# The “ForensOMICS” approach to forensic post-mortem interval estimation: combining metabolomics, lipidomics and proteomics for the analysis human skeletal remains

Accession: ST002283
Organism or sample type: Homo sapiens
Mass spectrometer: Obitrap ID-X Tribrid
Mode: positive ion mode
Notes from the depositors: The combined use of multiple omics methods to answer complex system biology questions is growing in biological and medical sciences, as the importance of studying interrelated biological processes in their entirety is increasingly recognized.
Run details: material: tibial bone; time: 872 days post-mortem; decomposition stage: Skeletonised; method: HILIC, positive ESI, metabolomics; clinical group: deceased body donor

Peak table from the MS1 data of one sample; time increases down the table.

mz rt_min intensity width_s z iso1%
525.0414 4.77 4.7e4 6 - -
613.0937 4.77 4.4e4 10 - -
924.6372 4.77 4.4e4 5 - -
709.5122 4.77 4.2e4 4 - -
211.1071 4.79 1.3e5 6 - -
514.2261 4.79 4.3e4 5 - -
492.2443 4.80 2.8e5 5 1 28
254.1127 4.80 2.5e5 6 - -
797.4952 4.80 1.3e5 5 - -
858.5997 4.80 1.0e5 5 - -
538.3438 4.80 8.6e4 7 - -
534.3863 4.80 8.6e4 4 - -
567.6942 4.80 7.6e4 3 - -
624.9552 4.80 6.4e4 7 - -
183.0758 4.80 6.3e4 5 - -
701.5584 4.80 5.0e4 6 - -
651.7883 4.80 5.0e4 5 - -
114.1273 4.80 4.8e4 6 - -
866.5960 4.80 4.3e4 14 - -
271.1392 4.81 7.2e4 8 - -
553.0188 4.82 8.5e4 5 - -
453.7842 4.82 5.1e4 8 - -
226.1179 4.82 4.3e4 6 - -
124.0389 4.82 4.2e4 11 - -
661.4861 4.82 4.2e4 8 - -
527.9030 4.84 3.9e5 42 - -
816.6383 4.84 2.2e5 9 - -
721.5048 4.84 1.8e5 8 - -
643.9060 4.84 1.6e5 21 - -
478.9737 4.84 1.4e5 12 - -
636.7781 4.84 1.1e5 8 - -
173.4592 4.84 1.1e5 6 - -
330.1844 4.84 8.6e4 5 - -
442.2286 4.84 8.4e4 10 - -
464.2987 4.84 7.9e4 9 - -
196.1326 4.84 7.3e4 6 - -
311.1703 4.84 7.3e4 13 - -
640.4026 4.84 7.0e4 2 - -
627.0997 4.84 7.0e4 5 - -
798.4991 4.84 6.4e4 3 - -
261.1301 4.84 6.1e4 8 - -
946.1507 4.84 6.1e4 10 - -
469.8615 4.84 5.7e4 5 - -
967.6639 4.84 5.4e4 4 - -
466.4091 4.84 5.4e4 6 - -
680.8038 4.84 5.1e4 3 - -
745.5845 4.84 5.1e4 5 - -
655.4127 4.84 4.6e4 5 - -
210.0754 4.84 4.5e4 3 - -
908.0605 4.84 4.5e4 6 - -
295.1369 4.84 4.4e4 5 - -
256.1284 4.84 4.4e4 9 - -
936.5649 4.84 4.3e4 10 - -
136.0613 4.86 3.0e5 6 - -
329.1810 4.87 4.6e5 6 - -
351.1632 4.87 1.5e5 5 - -
194.1170 4.88 2.1e5 10 - -
188.0700 4.88 1.8e5 7 1 12
312.1544 4.88 9.9e4 5 - -
228.1015 4.90 4.8e4 5 - -
183.1122 4.91 1.2e5 9 - -
158.1534 4.93 2.7e5 6 - -
267.1056 4.94 1.6e5 6 - -
145.0967 4.95 4.4e5 69 - -
252.0947 4.95 1.4e5 6 - -
212.1023 4.95 1.4e5 6 - -
279.1694 4.95 1.0e5 5 - -
245.1852 4.95 8.1e4 6 - -
217.1045 4.95 6.9e4 4 - -
598.4179 4.95 5.2e4 10 - -
330.1650 4.95 5.2e4 10 - -
363.3098 4.95 5.1e4 7 - -
289.2364 4.95 4.7e4 41 - -
213.0863 4.95 4.3e4 3 - -
228.0970 4.96 6.2e4 6 - -
174.1231 4.98 4.3e5 5 1 6
567.0255 4.98 1.8e5 3 - -
173.4612 4.98 1.8e5 3 - -
690.4929 4.98 1.8e5 10 - -
218.1380 4.98 1.8e5 6 - -
822.0696 4.98 1.6e5 4 - -
146.9798 4.98 1.6e5 184 - -
580.4278 4.98 1.4e5 11 - -
206.0451 4.98 1.1e5 6 - -
607.7613 4.98 1.1e5 3 - -
858.5989 4.98 9.8e4 5 - -
469.3598 4.98 9.7e4 3 - -
467.3002 4.98 9.7e4 14 - -
568.7331 4.98 9.4e4 5 - -
578.7457 4.98 7.2e4 5 - -
666.1286 4.98 7.0e4 5 - -
865.5933 4.98 6.7e4 9 - -
668.9816 4.98 6.5e4 4 - -
479.6421 4.98 6.3e4 3 - -
380.3366 4.98 5.2e4 5 - -
129.1018 4.99 6.2e4 6 - -
202.1431 5.00 4.4e4 7 - -
170.1169 5.03 1.1e5 7 - -
611.7204 5.03 6.8e4 6 - -
360.2373 5.06 9.6e4 7 - -
427.2290 5.06 5.6e4 7 - -
270.1439 5.06 5.2e4 8 - -
297.1545 5.06 4.7e4 5 - -
146.1170 5.07 5.0e4 6 - -
173.1279 5.07 4.8e4 15 - -
478.1897 5.08 1.1e5 6 - -
456.2082 5.09 6.9e4 6 - -
240.0269 5.10 9.6e4 7 - -
475.2175 5.11 5.0e4 6 - -
159.0272 5.13 2.9e5 5 - -
514.2258 5.13 1.8e5 6 1 29
185.1278 5.13 6.9e4 5 - -
688.4833 5.16 4.2e4 4 - -
622.7718 5.16 4.2e4 3 - -
143.1174 5.17 4.6e4 6 - -
168.0738 5.17 4.3e4 5 - -
293.1212 5.22 1.1e5 6 - -
271.1393 5.22 1.0e5 6 - -
136.0477 5.22 5.8e4 7 - -
204.1588 5.22 4.4e4 12 - -
494.3181 5.25 8.0e4 5 - -
793.0626 5.25 7.1e4 5 - -
178.1221 5.25 6.0e4 5 - -
325.1497 5.25 4.3e4 4 - -
548.3919 5.26 2.2e5 9 - -
151.1436 5.26 1.4e5 4 - -
512.4144 5.26 7.4e4 8 - -
377.3260 5.26 6.1e4 8 - -
117.1382 5.26 5.8e4 3 - -
201.1704 5.26 4.5e4 5 - -
112.0501 5.26 4.3e4 4 - -
901.6227 5.27 1.3e5 5 - -
538.3437 5.27 1.1e5 3 - -
622.4395 5.27 9.8e4 3 - -
625.7274 5.27 9.2e4 8 - -
735.0204 5.27 7.1e4 5 - -
554.3919 5.27 6.9e4 7 - -
863.5354 5.27 6.6e4 8 - -
646.9686 5.27 6.6e4 6 - -
757.0334 5.27 6.1e4 5 - -
611.7207 5.27 5.6e4 7 - -
415.2536 5.27 5.6e4 4 - -
602.9426 5.27 5.2e4 16 - -
779.0473 5.27 5.0e4 9 - -
305.3023 5.27 4.7e4 6 - -
513.3203 5.27 4.6e4 9 - -
655.4125 5.27 4.4e4 13 - -
886.0488 5.27 4.4e4 4 - -
416.2850 5.27 4.3e4 4 - -
579.9265 5.31 3.3e5 22 - -
161.1280 5.31 1.9e5 5 - -
682.9973 5.31 1.1e5 9 - -
568.3988 5.31 1.0e5 39 - -
616.9581 5.31 1.0e5 6 - -
837.0881 5.31 4.5e4 12 - -
126.0545 5.32 4.6e5 13 - -
173.1279 5.32 2.6e5 6 - -
214.1180 5.32 1.3e5 7 - -
519.0411 5.32 6.7e4 3 3 54
600.4303 5.32 5.0e4 5 - -
129.1018 5.32 4.5e4 10 - -
200.1024 5.34 5.4e4 6 - -
727.5244 5.34 4.5e4 5 - -
225.1956 5.34 4.2e4 8 - -
616.4568 5.37 3.0e5 48 - -
180.1013 5.37 1.7e5 7 - -
756.5322 5.37 1.6e5 4 - -
993.7459 5.37 1.1e5 13 - -
822.5712 5.37 9.2e4 3 - -
483.1865 5.37 7.7e4 8 - -
880.6119 5.37 7.5e4 4 - -
902.6257 5.37 7.0e4 3 - -
820.5068 5.37 6.7e4 3 - -
713.0075 5.37 6.6e4 4 - -
523.6684 5.37 6.6e4 36 - -
600.3814 5.37 5.4e4 2 - -
910.1215 5.37 4.3e4 6 - -
188.1276 5.37 4.3e4 10 - -
182.1282 5.39 8.2e4 5 - -
247.1434 5.40 1.2e5 6 - -
103.0539 5.40 5.6e4 6 - -
138.0909 5.41 3.9e5 6 1 12
118.0647 5.41 8.4e4 6 - -
148.0422 5.45 5.1e4 6 - -
121.0688 5.45 4.3e4 5 - -
360.2374 5.46 5.1e4 9 - -
268.1032 5.47 3.9e5 6 1 9
651.1195 5.47 6.8e4 3 - -
843.5813 5.48 1.3e5 2 - -
749.0367 5.48 1.1e5 9 - -
364.1585 5.48 1.1e5 7 - -
469.3599 5.48 1.1e5 6 - -
536.4019 5.48 1.0e5 4 - -
754.4732 5.48 9.0e4 3 - -
841.5221 5.48 8.7e4 4 - -
218.1744 5.48 7.8e4 7 - -
426.2344 5.48 7.6e4 7 - -
511.8278 5.48 6.7e4 4 - -
646.9692 5.48 6.0e4 6 - -
597.0449 5.48 5.8e4 6 - -
658.5083 5.48 5.7e4 4 - -
528.9060 5.48 5.7e4 4 - -
525.0413 5.48 5.5e4 4 - -
543.3388 5.48 5.4e4 4 - -
489.8149 5.48 5.1e4 2 - -
553.4857 5.48 4.9e4 11 - -
325.1497 5.48 4.8e4 6 - -
338.1426 5.48 4.8e4 5 - -
448.2161 5.48 4.6e4 5 - -
173.4609 5.51 1.2e5 3 - -
342.1766 5.51 6.8e4 7 - -
329.2426 5.53 7.1e4 6 - -
173.1643 5.53 4.4e4 7 - -
146.0807 5.55 9.2e4 6 - -
623.9526 5.57 4.8e5 31 - -
582.0356 5.57 1.4e5 5 - -
800.5585 5.57 1.1e5 3 - -
640.7370 5.57 8.0e4 5 - -
668.9814 5.57 7.7e4 3 - -
641.5369 5.57 7.0e4 2 - -
946.1503 5.57 5.4e4 3 - -
627.1001 5.57 5.0e4 15 - -
779.0470 5.57 4.8e4 6 - -
688.4836 5.57 4.7e4 7 - -
284.1777 5.57 4.2e4 8 - -
439.3816 5.57 4.2e4 11 - -
539.7171 5.59 6.7e4 9 - -
161.1361 5.59 6.3e4 6 - -
888.6103 5.59 4.9e4 5 - -
367.1973 5.59 4.5e4 6 - -
100.1117 5.59 4.4e4 8 - -
173.4590 5.63 4.0e5 3 - -
194.1170 5.63 2.5e5 12 - -
227.0764 5.63 7.4e4 6 - -
152.0702 5.68 7.4e4 7 - -
126.0545 5.69 4.1e5 20 - -
173.4617 5.69 1.5e5 5 - -
227.1496 5.70 8.5e4 7 - -
156.0763 5.72 2.0e5 7 - -
125.0705 5.72 8.1e4 8 - -
778.5450 5.74 1.6e5 6 - -
905.6939 5.74 1.3e5 8 - -
636.4445 5.74 1.3e5 3 - -
368.1925 5.74 1.2e5 7 - -
797.9966 5.74 1.1e5 6 - -
583.4084 5.74 9.2e4 6 - -
815.0751 5.74 7.7e4 6 - -
550.9194 5.74 6.5e4 2 - -
833.6365 5.74 6.2e4 13 - -
197.1004 5.74 6.1e4 4 - -
823.0725 5.74 4.6e4 6 - -
864.5308 5.74 4.3e4 3 - -
127.0861 5.75 3.0e5 3 - -
600.3818 5.75 4.3e4 14 - -
792.0594 5.77 4.2e5 7 2 48
880.1115 5.77 1.3e5 7 2 68
640.5342 5.77 1.0e5 6 - -
708.5100 5.77 8.1e4 7 - -
651.4540 5.77 7.6e4 10 - -
390.1744 5.77 5.5e4 8 - -
273.1911 5.77 4.8e4 6 - -
601.4380 5.78 5.5e5 26 2 65
527.4014 5.78 5.4e5 65 - -
711.5032 5.78 5.4e5 19 2 70
689.4900 5.78 5.3e5 64 2 79
733.5162 5.78 5.0e5 7 - -
127.0861 5.78 4.8e5 3 1 7
557.4116 5.78 4.6e5 26 - -
813.5706 5.78 3.9e5 9 2 84
835.5837 5.78 3.2e5 3 2 75
513.3858 5.78 3.1e5 14 1 26
756.0307 5.78 3.0e5 11 - -
777.5420 5.78 2.9e5 13 2 86
535.9004 5.78 2.7e5 5 - -
904.6902 5.78 2.3e5 14 - -
857.5964 5.78 2.3e5 7 2 66
731.4566 5.78 2.2e5 8 - -
599.3780 5.78 2.2e5 4 - -
548.7264 5.78 2.1e5 7 - -
860.6640 5.78 2.1e5 7 - -
491.3730 5.78 2.1e5 103 2 56
505.8900 5.78 2.1e5 61 2 61
799.5550 5.78 2.0e5 11 - -
304.2990 5.78 1.9e5 15 - -
948.7168 5.78 1.9e5 31 - -
721.5051 5.78 1.7e5 8 1 54
992.7426 5.78 1.7e5 8 - -
643.9060 5.78 1.6e5 6 - -
728.5863 5.78 1.6e5 6 1 46
772.6121 5.78 1.5e5 9 1 53
553.7233 5.78 1.5e5 7 3 61
902.1239 5.78 1.3e5 5 - -
524.3728 5.78 1.1e5 5 - -
660.9841 5.78 1.1e5 7 - -
744.5811 5.78 1.1e5 6 - -
700.5550 5.78 1.1e5 6 - -
727.0235 5.78 1.1e5 21 - -
817.6413 5.78 1.0e5 4 - -
710.4461 5.78 1.0e5 2 - -
598.0838 5.78 1.0e5 7 - -
596.5080 5.78 1.0e5 6 - -
570.4559 5.78 9.9e4 6 - -
231.1444 5.78 9.4e4 5 - -
865.5943 5.78 9.2e4 5 - -
496.4196 5.78 8.2e4 5 - -
468.3884 5.78 8.1e4 6 - -
666.4206 5.78 8.1e4 3 - -
945.6491 5.78 8.1e4 5 - -
305.1561 5.78 8.0e4 5 - -
921.6884 5.78 7.6e4 2 - -
393.2092 5.78 7.6e4 8 - -
282.1803 5.78 7.5e4 4 - -
754.4726 5.78 7.4e4 3 - -
408.3676 5.78 7.2e4 3 - -
612.5026 5.78 7.1e4 13 1 50
924.1373 5.78 7.0e4 10 2 78
697.4389 5.78 7.0e4 5 - -
653.4124 5.78 7.0e4 5 - -
206.1168 5.78 6.8e4 8 - -
776.4838 5.78 6.7e4 5 - -
137.0453 5.78 6.6e4 7 - -
844.5846 5.78 6.4e4 3 - -
452.3938 5.78 6.3e4 7 - -
519.0408 5.78 6.1e4 6 - -
583.7428 5.78 6.1e4 6 - -
837.0885 5.78 6.1e4 7 - -
261.1301 5.78 6.1e4 4 - -
511.8270 5.78 6.0e4 3 - -
190.1180 5.78 5.8e4 6 - -
887.6073 5.78 5.7e4 5 2 115
629.4690 5.78 5.5e4 8 - -
479.6425 5.78 5.5e4 7 - -
716.4357 5.78 5.3e4 4 - -
859.1011 5.78 5.1e4 10 - -
445.7891 5.78 5.0e4 15 - -
539.2810 5.78 5.0e4 8 - -
644.4568 5.78 4.9e4 7 - -
892.5390 5.78 4.9e4 8 - -
656.7859 5.78 4.9e4 9 - -
534.7198 5.78 4.8e4 5 - -
931.6321 5.78 4.7e4 9 - -
906.6970 5.78 4.7e4 4 - -
950.7228 5.78 4.6e4 5 - -
578.7453 5.78 4.5e4 11 - -
602.9421 5.78 4.4e4 14 - -
172.1326 5.78 4.4e4 7 - -
489.8152 5.78 4.4e4 7 - -
466.4091 5.78 4.4e4 6 - -
173.4586 5.79 1.2e5 3 - -
611.7205 5.79 4.2e4 6 - -
187.1799 5.81 2.2e5 7 - -
146.1170 5.81 2.2e5 7 - -
259.2090 5.81 6.6e4 12 - -
230.1744 5.81 5.0e4 8 - -
580.9293 5.81 4.4e4 3 - -
146.0807 5.82 2.5e5 7 - -
225.0839 5.82 6.6e4 7 - -
173.1643 5.84 5.7e4 8 - -
203.1020 5.84 4.4e4 8 - -
202.1796 5.86 1.4e5 6 - -
258.2056 5.86 4.9e5 11 - -
160.1327 5.86 1.7e5 7 - -
169.0966 5.86 9.2e4 11 - -
163.1225 5.86 7.7e4 7 - -
298.0336 5.86 7.2e4 6 - -
198.1483 5.86 6.5e4 7 - -
666.4659 5.86 6.1e4 3 - -
221.9815 5.86 6.0e4 9 - -
437.2348 5.86 5.8e4 8 - -
223.0683 5.86 4.8e4 10 - -
695.4800 5.86 4.7e4 7 - -
416.2846 5.86 4.4e4 9 - -
335.1317 5.89 6.2e4 7 - -
313.1496 5.92 5.8e4 6 - -
166.0718 5.94 4.8e5 7 1 7
156.1014 5.94 1.5e5 7 - -
187.1183 5.94 8.0e4 6 - -
858.5993 5.97 1.1e5 4 - -
349.1826 5.97 7.8e4 9 - -
369.1765 5.97 7.5e4 10 - -
877.6621 5.97 6.9e4 3 - -
120.0552 5.97 6.9e4 5 - -
308.2210 5.97 6.6e4 3 - -
386.2032 5.97 6.5e4 7 - -
345.2307 5.97 6.5e4 4 - -
357.1761 5.97 5.0e4 9 - -
791.5574 5.98 4.7e5 4 - -
755.5288 5.98 3.5e5 4 - -
173.4587 5.98 2.3e5 3 - -
753.9706 5.98 2.1e5 2 - -
822.0698 5.98 1.4e5 3 - -
578.4120 5.98 1.4e5 3 - -
555.8532 5.98 1.2e5 2 - -
433.2827 5.98 1.2e5 3 - -
842.0227 5.98 1.0e5 3 - -
636.7783 5.98 9.9e4 4 - -
964.7115 5.98 9.4e4 13 - -
593.0868 5.98 8.5e4 4 - -
690.9947 5.98 7.7e4 2 - -
886.0487 5.98 7.6e4 3 - -
